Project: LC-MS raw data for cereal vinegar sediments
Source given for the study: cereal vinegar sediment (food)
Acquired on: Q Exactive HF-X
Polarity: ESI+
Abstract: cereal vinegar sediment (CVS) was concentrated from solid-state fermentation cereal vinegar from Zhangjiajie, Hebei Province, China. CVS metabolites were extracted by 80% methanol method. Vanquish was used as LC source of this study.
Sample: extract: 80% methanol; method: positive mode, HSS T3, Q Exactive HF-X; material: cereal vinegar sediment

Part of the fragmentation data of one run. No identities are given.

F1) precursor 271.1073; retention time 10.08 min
Peak m/z|int
81.0341|0.10
86.0970|0.11
108.0454|0.14
119.0498|0.06
151.0872|0.25
165.0703|0.09
175.0874|0.11
183.0811|0.19
193.0977|0.23
197.1651|0.10
211.0762|0.27
211.1085|0.08
221.0597|0.06
225.1036|1.00
225.1298|0.06
225.1594|0.22
226.0858|0.06
230.0817|0.09
239.0707|0.08
243.0653|0.08
243.1090|0.09
254.0805|0.07

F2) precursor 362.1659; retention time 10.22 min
Peak m/z|int
70.0658|0.03
81.0342|0.03
86.0969|0.03
95.0499|0.02
105.0707|0.02
120.0813|0.07
188.0707|0.03
263.1400|0.02
274.0732|0.02
274.1078|0.02
293.1441|0.04
303.1307|0.05
316.1197|0.04
316.1579|0.04
317.1178|0.03
321.1401|0.21
339.1506|1.00
340.1532|0.03
344.1098|0.04
344.1529|0.03
345.1036|0.10
362.1702|0.11

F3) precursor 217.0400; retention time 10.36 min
Peak m/z|int
72.0818|0.06
95.0135|0.06
109.0290|0.04
130.0087|0.03
148.0190|0.54
158.0036|0.04
161.0599|0.05
166.0296|0.36
171.1178|0.03
172.1127|0.04
175.0756|0.03
176.0141|1.00
176.0711|0.08
176.9730|0.11
189.0554|0.28
189.0908|0.04
190.0868|0.04
194.0244|0.11
194.0429|0.02
199.1160|0.15
200.0703|0.03
200.1287|0.22

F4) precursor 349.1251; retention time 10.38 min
Peak m/z|int
69.0706|0.03
70.0658|0.04
72.0814|0.03
81.0338|0.04
86.0970|0.05
95.0129|0.03
95.0858|0.03
120.0814|0.03
135.0432|0.04
147.0921|0.03
174.1123|0.04
177.0539|0.04
190.0854|0.06
215.1182|0.03
223.1851|0.03
235.1033|0.03
243.9041|0.03
303.1339|0.04
303.1697|0.06
321.1202|0.05
322.0816|0.03
349.1220|1.00

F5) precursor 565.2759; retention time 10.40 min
Peak m/z|int
50.9318|0.05
57.0348|0.04
70.0660|0.16
86.0972|0.08
117.9820|0.05
193.8418|0.05
209.0732|0.05
220.7991|0.04
226.0985|1.00
227.0823|0.11
228.1678|0.05
238.0980|0.14
242.2346|0.04
266.0928|0.31
309.1360|0.98
337.1299|0.80
383.9851|0.06
480.3477|0.09
565.2702|0.08

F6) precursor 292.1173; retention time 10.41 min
Peak m/z|int
81.0343|0.27
94.0292|0.14
120.0811|0.16
124.0399|0.24
158.0607|0.43
163.0756|0.54
186.0558|0.73
186.0926|0.17
214.0871|1.00
228.1030|0.22
232.1001|0.32
234.1128|0.19
237.0910|0.15
238.0868|0.15
244.0969|0.16
246.0883|0.17
246.1133|0.54
256.0975|0.76
274.0781|0.18
274.1084|0.49
274.1437|0.19
278.0575|0.15

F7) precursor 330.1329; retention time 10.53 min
Peak m/z|int
81.0341|0.01
86.0969|0.01
95.0131|0.02
121.0289|0.01
166.0863|0.02
169.0651|0.02
178.0869|0.02
187.0394|0.02
197.0596|0.03
228.1016|0.01
242.1174|0.02
269.0804|0.05
270.0776|0.03
271.0974|0.02
284.0962|0.01
284.1291|0.03
284.1720|0.02
302.1403|0.06
312.0870|0.03
312.1237|0.02
315.0874|1.00
316.0914|0.06

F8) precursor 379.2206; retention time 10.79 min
Peak m/z|int
81.0342|0.07
86.0973|0.02
107.0498|0.03
109.0298|0.02
137.0601|0.03
153.0532|0.03
154.0848|0.04
179.1209|0.02
216.0654|0.02
220.0962|0.02
220.1325|0.04
227.0825|0.06
238.0984|1.00
239.1018|0.03
248.1285|0.04
252.0817|0.02
266.0930|0.33
266.1370|0.46
319.1663|0.04
352.1176|0.03
361.1184|0.03
379.2184|0.36

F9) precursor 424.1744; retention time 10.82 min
Peak m/z|int
72.0816|0.42
81.0343|0.35
86.0972|0.63
124.0760|0.30
166.1231|0.46
194.1196|0.34
215.0712|0.38
221.2662|0.48
256.9425|0.31
306.1684|0.53
311.0978|0.30
334.2371|0.29
335.1511|0.32
335.2195|0.52
346.1443|0.48
353.2285|0.62
356.0775|0.36
364.1596|0.37
378.1754|0.74
406.1732|0.39
406.2563|1.00

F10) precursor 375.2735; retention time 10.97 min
Peak m/z|int
81.0345|0.66
86.0974|0.78
95.0132|0.82
95.0497|0.59
103.0548|0.55
109.0651|0.65
116.0716|0.46
128.1327|0.47
181.0508|0.52
182.1182|0.81
216.1027|0.64
229.9968|0.57
252.0794|0.64
275.7589|0.58
306.1316|0.62
329.0131|0.60
333.0748|1.00

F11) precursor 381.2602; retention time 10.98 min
Peak m/z|int
81.0343|0.05
86.0970|0.12
93.0707|0.03
109.0289|0.04
123.0434|0.03
135.0451|0.07
151.0757|0.03
162.0352|0.04
177.0563|0.03
190.9288|0.03
194.1175|0.04
216.0650|0.04
222.1126|0.09
222.1519|0.07
268.1162|0.06
321.0774|0.05
321.1242|0.04
322.1122|0.03
335.0927|0.04
345.8509|0.04
353.1517|0.04
381.2641|1.00

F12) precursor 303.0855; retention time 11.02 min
Peak m/z|int
81.0347|0.03
86.0972|0.03
95.0498|0.12
109.0654|0.04
135.0927|0.03
136.1002|0.06
149.0600|0.09
151.0395|0.05
160.1002|0.04
165.0911|0.05
180.1037|0.03
187.1247|0.04
188.1310|0.07
201.1043|0.03
215.1188|1.00
216.1265|0.93
217.1345|0.27
243.1502|0.40
257.1673|0.04
267.1503|0.03
275.1782|0.03
285.1607|0.56
